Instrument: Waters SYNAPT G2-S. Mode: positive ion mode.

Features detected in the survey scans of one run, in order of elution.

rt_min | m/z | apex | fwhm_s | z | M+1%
6.83 | 140.989 | 2.3e2 | 11 | - | -
6.83 | 97.954 | 2.2e2 | 13 | - | -
6.83 | 114.965 | 2.2e2 | 8 | - | -
6.83 | 135.073 | 1.9e2 | 11 | - | -
6.83 | 109.963 | 1.7e2 | 6 | - | -
6.83 | 105.026 | 1.7e2 | 12 | - | -
6.83 | 550.354 | 1.3e2 | 5 | - | -
6.83 | 95.966 | 1.2e2 | 13 | - | -
6.86 | 161.089 | 1.4e2 | 17 | - | -
6.86 | 137.035 | 1.2e2 | 6 | - | -
6.88 | 192.943 | 3.0e2 | 12 | - | -
6.88 | 99.962 | 1.9e2 | 12 | - | -
6.88 | 279.861 | 1.3e2 | 20 | - | -
6.88 | 214.137 | 2.8e2 | 13 | - | -
6.88 | 383.263 | 1.8e2 | 21 | - | -
6.89 | 167.911 | 1.6e2 | 11 | - | -
6.89 | 414.277 | 1.1e2 | 7 | - | -
6.89 | 92.959 | 1.1e2 | 14 | - | -
6.89 | 179.986 | 9.7e1 | 8 | - | -
6.89 | 100.925 | 9.1e1 | 7 | - | -
6.91 | 191.939 | 2.5e2 | 6 | - | -
6.91 | 138.957 | 2.1e2 | 7 | - | -
6.91 | 149.090 | 7.8e1 | 5 | - | -
6.92 | 214.913 | 3.3e2 | 11 | - | -
6.92 | 174.123 | 1.5e2 | 7 | - | -
6.92 | 144.985 | 1.2e2 | 5 | - | -
6.92 | 182.183 | 9.7e1 | 5 | - | -
6.93 | 144.976 | 2.0e2 | 4 | - | -
6.93 | 187.120 | 1.7e2 | 6 | - | -
6.93 | 91.047 | 1.2e2 | 18 | - | -
6.94 | 245.132 | 4.1e2 | 8 | - | -
6.94 | 413.270 | 3.2e2 | 6 | - | -
6.94 | 170.972 | 2.1e2 | 8 | - | -
6.94 | 284.236 | 1.9e2 | 8 | - | -
6.94 | 140.062 | 1.9e2 | 8 | - | -
6.94 | 156.074 | 1.8e2 | 25 | - | -
6.94 | 415.256 | 1.2e2 | 11 | - | -
6.94 | 87.996 | 7.9e1 | 9 | - | -
6.94 | 133.079 | 7.7e1 | 7 | - | -
6.94 | 173.074 | 3.2e2 | 6 | - | -
6.94 | 144.075 | 1.8e2 | 6 | - | -
6.94 | 251.125 | 1.4e2 | 8 | - | -
6.94 | 130.001 | 1.2e2 | 9 | - | -
6.94 | 114.084 | 1.1e2 | 6 | - | -
6.94 | 140.995 | 1.0e2 | 6 | - | -
6.98 | 200.140 | 4.0e2 | 5 | - | -
6.98 | 497.247 | 2.2e2 | 7 | - | -
6.98 | 98.978 | 1.5e2 | 8 | - | -
6.98 | 138.982 | 1.2e2 | 8 | - | -
6.98 | 117.927 | 1.2e2 | 15 | - | -
6.98 | 231.117 | 1.1e2 | 11 | - | -
7.00 | 284.294 | 2.1e2 | 2 | - | -
7.00 | 130.058 | 1.2e2 | 13 | - | -
7.01 | 150.121 | 2.5e2 | 8 | - | -
7.01 | 429.245 | 2.2e2 | 10 | - | -
7.01 | 124.948 | 1.1e2 | 6 | - | -
7.02 | 102.006 | 3.9e2 | 11 | - | -
7.02 | 190.928 | 3.8e2 | 11 | - | -
7.02 | 111.961 | 2.7e2 | 9 | - | -
7.02 | 199.089 | 3.9e2 | 12 | - | -
7.02 | 230.886 | 1.7e2 | 6 | - | -
7.02 | 209.978 | 1.3e2 | 6 | - | -
7.02 | 122.053 | 1.2e2 | 10 | - | -
7.02 | 182.185 | 1.1e2 | 6 | - | -
7.03 | 163.106 | 1.6e2 | 5 | - | -
7.03 | 157.997 | 1.2e2 | 5 | - | -
7.03 | 247.888 | 7.6e1 | 6 | - | -
7.04 | 91.047 | 1.5e2 | 5 | - | -
7.05 | 172.107 | 2.1e2 | 5 | - | -
7.05 | 281.097 | 1.6e2 | 9 | - | -
7.05 | 317.047 | 1.5e2 | 10 | - | -
7.05 | 158.955 | 1.3e2 | 7 | - | -
7.05 | 192.140 | 1.2e2 | 4 | - | -
7.06 | 194.111 | 2.9e2 | 4 | - | -
7.06 | 181.927 | 2.6e2 | 6 | - | -
7.06 | 140.954 | 1.8e2 | 4 | - | -
7.07 | 148.034 | 2.7e2 | 4 | - | -
7.07 | 229.135 | 2.5e2 | 10 | - | -
7.07 | 214.915 | 2.5e2 | 4 | - | -
7.07 | 284.235 | 1.9e2 | 12 | - | -
7.07 | 179.059 | 1.2e2 | 5 | - | -
7.08 | 195.907 | 4.2e2 | 5 | - | -
7.08 | 166.953 | 1.8e2 | 17 | - | -
7.08 | 145.028 | 1.3e2 | 4 | - | -
7.08 | 131.996 | 9.5e1 | 9 | - | -
7.08 | 101.933 | 9.0e1 | 12 | - | -
7.09 | 182.958 | 2.5e2 | 5 | - | -
7.09 | 127.971 | 1.9e2 | 7 | - | -
7.10 | 157.078 | 3.7e2 | 23 | - | -
7.10 | 138.957 | 2.9e2 | 6 | - | -
7.10 | 548.379 | 2.1e2 | 4 | - | -
7.10 | 187.120 | 1.3e2 | 8 | - | -
7.10 | 107.079 | 7.8e1 | 5 | - | -
7.11 | 170.091 | 2.1e2 | 7 | - | -
7.11 | 548.370 | 2.0e2 | 2 | - | -
7.11 | 233.070 | 1.3e2 | 4 | - | -
7.13 | 541.274 | 3.3e2 | 4 | - | -
7.13 | 137.956 | 2.6e2 | 7 | - | -
7.13 | 293.109 | 1.5e2 | 9 | - | -
7.14 | 214.913 | 3.4e2 | 11 | - | -
7.14 | 231.118 | 2.7e2 | 9 | - | -
7.14 | 199.146 | 1.8e2 | 4 | - | -
7.14 | 209.923 | 1.6e2 | 23 | - | -
7.15 | 279.861 | 2.1e2 | 5 | - | -
7.15 | 371.229 | 9.9e1 | 9 | - | -
7.18 | 161.006 | 2.9e2 | 24 | - | -
7.18 | 273.165 | 2.5e2 | 9 | - | -
7.18 | 192.941 | 2.2e2 | 10 | - | -
7.18 | 125.959 | 1.0e2 | 9 | - | -
7.19 | 135.074 | 1.7e2 | 20 | - | -
7.19 | 317.120 | 7.6e1 | 5 | - | -
7.20 | 161.091 | 2.0e2 | 6 | - | -
7.20 | 131.943 | 1.7e2 | 13 | - | -
7.20 | 172.105 | 1.6e2 | 6 | - | -
7.20 | 173.043 | 1.1e2 | 5 | - | -
7.21 | 116.968 | 2.2e2 | 10 | - | -
7.21 | 115.959 | 1.6e2 | 11 | - | -
7.21 | 133.079 | 1.4e2 | 5 | - | -
7.21 | 143.953 | 1.0e2 | 7 | - | -
7.23 | 184.880 | 1.9e2 | 15 | - | -
7.23 | 140.064 | 1.2e2 | 7 | - | -
7.24 | 547.347 | 3.2e2 | 7 | - | -
7.24 | 239.087 | 2.5e2 | 8 | - | -
7.24 | 114.963 | 2.0e2 | 14 | - | -
7.24 | 585.303 | 1.7e2 | 5 | - | -
7.24 | 318.229 | 1.7e2 | 7 | - | -
7.24 | 118.079 | 1.7e2 | 34 | - | -
7.24 | 219.052 | 3.6e2 | 4 | - | -
7.24 | 547.340 | 2.8e2 | 5 | - | -
7.24 | 99.962 | 1.5e2 | 6 | - | -
7.24 | 144.074 | 1.2e2 | 11 | - | -
7.24 | 157.995 | 1.1e2 | 12 | - | -
7.24 | 136.106 | 9.3e1 | 5 | - | -
7.25 | 156.035 | 3.7e2 | 4 | - | -
7.25 | 208.940 | 1.5e2 | 10 | - | -
7.25 | 277.094 | 1.3e2 | 5 | - | -
7.26 | 138.983 | 2.4e2 | 4 | - | -
7.26 | 413.270 | 2.2e2 | 12 | - | -
7.26 | 230.888 | 1.9e2 | 9 | - | -
7.26 | 258.885 | 1.6e2 | 9 | - | -
7.26 | 222.955 | 1.6e2 | 7 | - | -
7.26 | 181.104 | 1.5e2 | 17 | - | -
7.27 | 236.936 | 1.4e2 | 4 | - | -
7.27 | 158.955 | 1.3e2 | 5 | - | -
7.28 | 229.138 | 3.0e2 | 5 | - | -
7.28 | 284.238 | 1.5e2 | 4 | - | -
7.28 | 170.090 | 1.2e2 | 9 | - | -
7.29 | 231.097 | 1.5e2 | 5 | - | -
7.29 | 204.111 | 1.4e2 | 4 | - | -
7.30 | 130.058 | 1.3e2 | 7 | - | -
7.30 | 166.953 | 1.2e2 | 6 | - | -
7.31 | 118.057 | 2.1e2 | 5 | - | -
7.31 | 92.958 | 1.8e2 | 19 | - | -
7.31 | 91.047 | 1.5e2 | 9 | - | -
7.31 | 303.177 | 1.3e2 | 5 | - | -
7.31 | 218.106 | 9.8e1 | 4 | - | -
7.33 | 200.140 | 4.1e2 | 11 | - | -
7.33 | 213.106 | 4.0e2 | 5 | - | -
7.33 | 613.362 | 3.1e2 | 9 | - | -
7.33 | 591.376 | 2.9e2 | 6 | - | -
7.33 | 151.915 | 2.1e2 | 8 | - | -
7.33 | 197.123 | 1.9e2 | 23 | - | -
7.33 | 177.120 | 1.3e2 | 11 | - | -
7.33 | 163.106 | 1.1e2 | 7 | - | -
7.34 | 184.106 | 3.0e2 | 5 | - | -
7.34 | 171.094 | 1.8e2 | 15 | - | -
7.34 | 124.080 | 1.3e2 | 8 | - | -
7.34 | 114.958 | 1.2e2 | 11 | - | -
7.34 | 252.155 | 8.2e1 | 4 | - | -
7.36 | 192.944 | 3.0e2 | 8 | - | -
7.36 | 115.956 | 2.0e2 | 11 | - | -
7.36 | 131.923 | 1.7e2 | 13 | - | -
7.36 | 114.084 | 1.6e2 | 7 | - | -
7.36 | 158.955 | 1.6e2 | 8 | - | -
7.36 | 277.096 | 1.2e2 | 17 | - | -
7.40 | 284.236 | 1.4e2 | 12 | - | -
7.40 | 131.943 | 1.3e2 | 5 | - | -
7.40 | 98.965 | 1.2e2 | 6 | - | -
7.41 | 112.948 | 4.2e2 | 9 | - | -
7.41 | 413.272 | 1.9e2 | 6 | - | -
7.42 | 140.060 | 2.3e2 | 9 | - | -
7.42 | 172.970 | 2.1e2 | 20 | - | -
7.43 | 214.914 | 3.2e2 | 9 | - | -
7.43 | 653.432 | 1.4e2 | 3 | - | -
7.43 | 105.027 | 1.2e2 | 14 | - | -
7.44 | 312.327 | 1.7e2 | 7 | - | -
7.45 | 143.100 | 3.3e2 | 5 | - | -
7.45 | 188.158 | 3.0e2 | 8 | - | -
7.45 | 181.927 | 2.8e2 | 11 | - | -
7.47 | 183.107 | 3.2e2 | 12 | - | -
7.47 | 255.118 | 2.0e2 | 5 | - | -
7.47 | 243.117 | 1.5e2 | 14 | - | -
7.48 | 236.165 | 3.8e2 | 9 | - | -
7.48 | 116.969 | 2.9e2 | 28 | - | -
7.48 | 201.883 | 2.3e2 | 5 | - | -
7.48 | 104.063 | 1.7e2 | 22 | - | -
7.48 | 192.947 | 1.7e2 | 11 | - | -
7.48 | 118.058 | 1.1e2 | 4 | - | -
7.50 | 222.956 | 1.9e2 | 9 | - | -
7.50 | 199.176 | 1.9e2 | 12 | - | -
